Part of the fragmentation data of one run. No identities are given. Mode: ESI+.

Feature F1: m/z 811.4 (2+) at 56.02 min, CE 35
666.3, 20
680.2, 53
681.0, 12
722.9, 16
728.4, 5
736.8, 100
737.4, 31
788.3, 20
789.0, 7
794.0, 9
1066.4, 7
1164.4, 9
1165.5, 17
1222.5, 8

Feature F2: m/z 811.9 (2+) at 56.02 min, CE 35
667.0, 10
680.1, 22
680.8, 46
681.5, 15
723.5, 14
728.7, 9
736.7, 43
737.3, 100
738.0, 31
788.8, 26
794.0, 17
1165.6, 16
1166.5, 19
1222.6, 10

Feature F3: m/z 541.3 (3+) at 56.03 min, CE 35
491.3, 20
497.8, 9
509.7, 17
525.6, 15
679.8, 7
680.4, 7
736.3, 100
736.9, 69

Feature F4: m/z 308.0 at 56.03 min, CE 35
175.1, 10
202.1, 30
208.2, 6
209.2, 8
244.1, 90
245.1, 12
266.0, 50
280.0, 100

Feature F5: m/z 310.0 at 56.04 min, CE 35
176.9, 5
202.1, 9
204.0, 19
208.1, 4
209.1, 6
244.0, 26
245.3, 7
246.1, 61
247.1, 10
267.9, 53
282.1, 100

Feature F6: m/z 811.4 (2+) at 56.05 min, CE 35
666.2, 11
666.9, 7
680.2, 61
681.0, 16
722.8, 15
728.0, 7
736.8, 100
737.4, 31
788.5, 22
793.6, 8
1066.5, 8
1164.5, 8
1165.5, 19
1222.6, 11

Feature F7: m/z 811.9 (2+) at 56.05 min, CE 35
666.2, 10
667.0, 16
680.1, 23
680.9, 54
723.5, 16
736.6, 41
737.3, 100
738.0, 24
789.1, 28
794.3, 13
1165.5, 12
1166.6, 17
1222.7, 7
1223.6, 8

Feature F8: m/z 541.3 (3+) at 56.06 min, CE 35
491.3, 11
497.7, 5
509.6, 7
525.5, 6
679.8, 4
736.5, 100

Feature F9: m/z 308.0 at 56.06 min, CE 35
175.0, 8
202.1, 28
208.1, 8
209.2, 10
244.1, 87
245.1, 15
266.0, 50
280.0, 100

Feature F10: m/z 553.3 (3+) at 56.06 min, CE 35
426.0, 31
451.5, 19
533.7, 22
538.5, 27
542.0, 32
575.2, 24
575.9, 18
621.9, 30
632.0, 50
676.6, 41
681.5, 18
690.5, 100
701.6, 18
733.2, 28

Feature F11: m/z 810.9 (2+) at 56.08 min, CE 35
665.8, 11
666.5, 9
680.0, 56
722.6, 16
736.5, 100
737.5, 11
788.1, 21
793.1, 6
1065.4, 8
1066.5, 5
1164.5, 17
1165.5, 12
1221.5, 8
1222.5, 6

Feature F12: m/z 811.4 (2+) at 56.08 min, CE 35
666.1, 14
680.1, 45
680.9, 11
722.6, 12
736.7, 100
737.4, 20
788.1, 17
789.0, 6
793.5, 8
1065.5, 6
1066.4, 5
1164.5, 11
1165.5, 13
1221.6, 6

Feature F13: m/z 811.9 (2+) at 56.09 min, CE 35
666.2, 8
667.0, 14
679.8, 7
680.7, 59
681.4, 9
723.2, 19
736.7, 52
737.5, 100
788.5, 8
789.2, 19
794.4, 9
1165.5, 13
1166.6, 16
1223.6, 8

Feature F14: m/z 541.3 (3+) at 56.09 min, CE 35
491.3, 13
497.9, 6
509.6, 8
525.7, 5
679.8, 5
736.5, 100

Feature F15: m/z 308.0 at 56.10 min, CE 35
175.0, 8
202.1, 26
208.2, 10
209.2, 7
244.0, 82
245.2, 11
266.0, 50
280.0, 100

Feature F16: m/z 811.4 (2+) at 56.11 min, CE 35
666.5, 17
680.2, 57
681.0, 14
722.8, 16
736.8, 100
737.5, 30
788.3, 21
788.9, 7
793.6, 9
1065.5, 6
1066.5, 8
1164.5, 11
1165.4, 20
1222.7, 7

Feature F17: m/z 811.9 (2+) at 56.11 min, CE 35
666.3, 9
667.1, 9
680.1, 22
680.9, 46
722.6, 5
723.6, 13
736.7, 32
737.5, 100
789.0, 22
793.8, 7
794.5, 6
1165.5, 10
1166.5, 16
1222.8, 5

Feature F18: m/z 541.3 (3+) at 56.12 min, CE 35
491.4, 18
497.7, 5
509.7, 15
525.6, 8
582.8, 4
680.0, 10
736.3, 100
736.9, 61

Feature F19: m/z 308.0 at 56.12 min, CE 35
175.1, 9
202.1, 28
208.2, 7
209.2, 9
244.1, 90
245.1, 13
265.9, 51
280.0, 100

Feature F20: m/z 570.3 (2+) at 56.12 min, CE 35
483.0, 6
506.0, 7
539.6, 7
541.5, 100
561.5, 12

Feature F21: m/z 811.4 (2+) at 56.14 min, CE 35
666.1, 14
680.1, 44
680.9, 13
722.8, 11
736.7, 100
737.4, 28
788.3, 21
789.0, 6
793.5, 10
1066.4, 7
1164.5, 12
1165.5, 14
1166.6, 5
1222.6, 7

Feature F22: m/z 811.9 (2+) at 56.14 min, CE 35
666.1, 6
666.8, 11
680.3, 33
681.0, 38
723.2, 13
736.7, 40
737.6, 100
788.8, 19
794.1, 10
1067.5, 7
1164.7, 7
1165.6, 11
1166.5, 16
1223.6, 8

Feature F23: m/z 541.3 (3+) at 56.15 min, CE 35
491.3, 10
497.9, 7
509.6, 8
525.7, 4
680.1, 6
736.5, 100

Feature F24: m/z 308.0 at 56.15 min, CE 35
175.1, 10
202.1, 30
208.2, 8
209.2, 9
244.1, 87
245.2, 12
265.9, 48
280.0, 100

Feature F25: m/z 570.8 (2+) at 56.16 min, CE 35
449.1, 5
483.0, 9
491.8, 5
492.5, 5
506.0, 12
539.6, 9
541.3, 100
541.9, 73
561.5, 22

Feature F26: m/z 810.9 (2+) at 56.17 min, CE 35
666.0, 15
679.8, 27
680.4, 22
722.6, 15
727.7, 5
736.5, 100
737.5, 7
788.1, 18
793.5, 7
1065.5, 8
1164.5, 22
1165.6, 9
1221.5, 7
1222.6, 6

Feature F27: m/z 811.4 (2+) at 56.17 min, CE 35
666.1, 12
680.1, 52
681.0, 9
722.6, 14
736.6, 100
737.4, 17
788.1, 18
793.2, 7
794.0, 5
1065.5, 6
1164.5, 14
1165.5, 11
1221.5, 6
1222.5, 6

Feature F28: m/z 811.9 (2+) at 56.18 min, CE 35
666.1, 6
667.0, 10
680.2, 21
681.0, 41
723.1, 13
737.1, 100
737.9, 22
788.9, 24
794.1, 11
1066.5, 5
1067.5, 5
1165.5, 11
1166.5, 14
1222.5, 5

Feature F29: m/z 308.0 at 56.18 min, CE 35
175.1, 8
180.1, 4
202.0, 30
208.2, 8
209.2, 8
244.0, 91
245.1, 16
265.9, 50
280.0, 100

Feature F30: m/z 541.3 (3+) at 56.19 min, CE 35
491.4, 12
498.3, 5
509.7, 13
679.9, 6
736.5, 100
737.4, 11

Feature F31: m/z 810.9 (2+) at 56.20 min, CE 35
666.1, 15
680.0, 53
722.2, 9
723.0, 5
727.7, 5
736.5, 100
737.4, 8
788.0, 16
793.1, 8
994.4, 4
1065.4, 7
1164.5, 15
1165.5, 11
1221.5, 7

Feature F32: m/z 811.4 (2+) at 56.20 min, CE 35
666.4, 14
680.3, 69
722.8, 15
723.5, 5
728.1, 7
736.8, 100
737.5, 25
788.3, 18
789.0, 6
793.5, 10
1066.5, 7
1164.5, 9
1165.6, 22
1222.6, 10

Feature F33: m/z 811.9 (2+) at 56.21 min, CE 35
666.2, 8
667.0, 8
680.1, 22
680.8, 38
681.5, 11
723.2, 13
736.7, 31
737.4, 100
789.0, 20
794.0, 9
1067.4, 5
1165.6, 12
1166.6, 15
1223.6, 6

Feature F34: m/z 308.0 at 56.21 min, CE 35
175.1, 7
202.0, 25
208.1, 6
209.1, 8
244.1, 89
245.1, 12
266.0, 40
280.1, 100

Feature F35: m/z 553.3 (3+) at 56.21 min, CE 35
426.0, 29
457.1, 19
468.0, 20
541.8, 38
575.4, 45
622.0, 25
631.8, 24
632.4, 29
677.0, 21
690.6, 100
691.5, 20
701.8, 27
733.1, 23
747.0, 18

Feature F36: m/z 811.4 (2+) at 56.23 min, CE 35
666.1, 11
679.9, 14
680.5, 38
722.8, 11
728.1, 6
736.8, 100
788.2, 10
788.9, 7
793.2, 7
1066.5, 5
1164.5, 7
1165.6, 13
1166.5, 4
1222.5, 6

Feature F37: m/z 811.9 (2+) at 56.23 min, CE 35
666.1, 8
666.9, 17
680.2, 22
680.9, 48
723.6, 17
736.7, 30
737.4, 100
789.0, 28
794.1, 11
1066.5, 7
1165.6, 10
1166.5, 13
1222.5, 6
1223.6, 7

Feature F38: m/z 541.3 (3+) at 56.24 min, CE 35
491.4, 41
497.8, 14
509.9, 13
525.0, 7
583.2, 5
679.8, 5
680.5, 7
736.3, 96
736.9, 100

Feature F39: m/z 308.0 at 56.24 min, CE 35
175.0, 9
202.1, 31
208.1, 9
209.1, 10
244.1, 94
245.1, 14
266.0, 52
280.0, 100

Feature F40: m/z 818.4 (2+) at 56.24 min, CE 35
665.8, 16
680.1, 62
687.9, 12
722.2, 11
736.5, 65
777.8, 39
778.5, 19
786.6, 100
801.1, 21
994.4, 11
1065.4, 21
1164.5, 42
1165.6, 18
1221.5, 19

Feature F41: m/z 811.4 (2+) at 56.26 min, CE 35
666.1, 11
667.0, 5
680.3, 51
722.7, 11
723.4, 5
736.9, 100
738.0, 6
788.3, 15
793.4, 7
1066.6, 8
1164.6, 8
1165.5, 18
1166.5, 5
1222.5, 5

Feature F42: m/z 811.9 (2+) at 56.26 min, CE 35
666.1, 10
667.0, 19
680.1, 30
680.9, 63
722.6, 10
723.6, 14
736.8, 59
737.4, 100
738.0, 32
789.0, 35
794.5, 9
1165.6, 17
1166.6, 23
1223.6, 9

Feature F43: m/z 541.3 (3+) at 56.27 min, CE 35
491.3, 25
497.7, 5
509.7, 13
525.3, 7
680.1, 13
736.3, 100
736.9, 76
808.3, 4

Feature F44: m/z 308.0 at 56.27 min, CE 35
175.1, 8
180.1, 4
202.0, 30
208.1, 10
209.1, 11
244.0, 91
245.1, 11
266.0, 51
280.0, 100

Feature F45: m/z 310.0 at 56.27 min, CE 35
175.0, 5
177.1, 5
202.1, 6
204.1, 18
209.2, 5
244.0, 26
245.2, 9
246.1, 52
247.2, 6
268.0, 54
282.0, 100

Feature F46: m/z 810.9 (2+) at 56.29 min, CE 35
666.1, 27
680.0, 91
722.5, 25
727.6, 9
736.3, 100
737.0, 80
788.1, 32
793.5, 12
994.5, 7
1065.5, 13
1164.5, 31
1165.5, 13
1221.6, 11
1222.5, 10

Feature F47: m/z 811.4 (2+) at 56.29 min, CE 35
666.2, 15
680.2, 59
680.9, 15
723.0, 15
736.7, 100
737.3, 31
788.2, 20
788.8, 7
793.6, 11
1065.5, 5
1066.4, 6
1164.4, 10
1165.5, 18
1222.6, 7

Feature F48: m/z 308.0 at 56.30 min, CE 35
174.9, 9
202.0, 31
208.2, 7
209.2, 8
244.1, 92
245.1, 11
265.9, 55
280.0, 100

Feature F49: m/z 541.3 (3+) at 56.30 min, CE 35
491.3, 15
497.9, 5
509.6, 7
680.0, 7
736.5, 100

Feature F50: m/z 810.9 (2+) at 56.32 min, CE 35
665.7, 9
666.5, 8
679.8, 34
680.5, 27
722.6, 14
736.5, 100
737.4, 8
787.9, 14
788.6, 8
793.1, 7
1065.4, 9
1164.5, 18
1165.5, 8
1221.5, 7

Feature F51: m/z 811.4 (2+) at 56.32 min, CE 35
666.2, 11
680.4, 67
722.8, 17
736.7, 100
737.4, 27
788.5, 25
793.7, 16
1065.6, 5
1066.5, 7
1164.5, 11
1165.6, 24
1166.6, 5
1221.6, 5
1222.6, 9

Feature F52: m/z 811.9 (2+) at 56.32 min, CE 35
666.2, 7
667.0, 9
680.2, 22
680.9, 39
723.6, 11
737.2, 100
737.9, 16
788.9, 23
793.7, 5
794.5, 5
1164.6, 5
1165.6, 10
1166.5, 13
1223.5, 5

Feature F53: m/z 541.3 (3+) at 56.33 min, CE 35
491.3, 10
509.7, 9
680.1, 5
736.5, 100

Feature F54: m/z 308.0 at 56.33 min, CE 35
175.1, 9
202.1, 24
208.2, 6
209.2, 8
244.1, 88
245.1, 13
266.0, 53
280.0, 100

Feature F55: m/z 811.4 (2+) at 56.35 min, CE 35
666.2, 13
667.0, 7
680.2, 44
681.0, 18
723.1, 15
728.6, 5
736.7, 100
737.5, 36
788.5, 25
794.0, 8
1066.5, 7
1164.5, 10
1165.6, 18
1222.5, 10

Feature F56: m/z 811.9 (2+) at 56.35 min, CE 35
666.1, 7
667.0, 10
679.7, 7
680.7, 45
681.5, 9
723.2, 15
737.1, 100
738.0, 17
788.8, 18
793.7, 5
794.4, 7
1165.5, 9
1166.5, 16
1223.7, 7

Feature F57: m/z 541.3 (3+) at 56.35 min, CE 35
491.4, 27
509.9, 12
525.9, 4
680.1, 13
736.5, 100
737.5, 9

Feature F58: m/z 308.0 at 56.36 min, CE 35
175.1, 7
180.2, 4
202.0, 28
208.2, 7
209.2, 10
244.1, 89
245.1, 13
265.9, 51
280.1, 100

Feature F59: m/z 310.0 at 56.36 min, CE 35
177.1, 6
202.1, 10
204.1, 19
209.1, 5
211.2, 4
244.0, 30
245.2, 10
246.1, 54
247.0, 8
267.9, 48
282.0, 100

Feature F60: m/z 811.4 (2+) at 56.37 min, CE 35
666.5, 12
680.1, 50
681.0, 9
722.7, 10
736.7, 100
737.4, 21
788.5, 19
793.9, 5
1065.5, 6
1066.5, 6
1164.5, 13
1165.5, 14
1221.5, 5
1222.6, 7

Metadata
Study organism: Spinacia oleracea
Acquired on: LTQ-FT (Thermo Fisher Scientific)
Sample: tissue: leaf; cultivar: Nihon; organism: Spinacia oleracea
Project: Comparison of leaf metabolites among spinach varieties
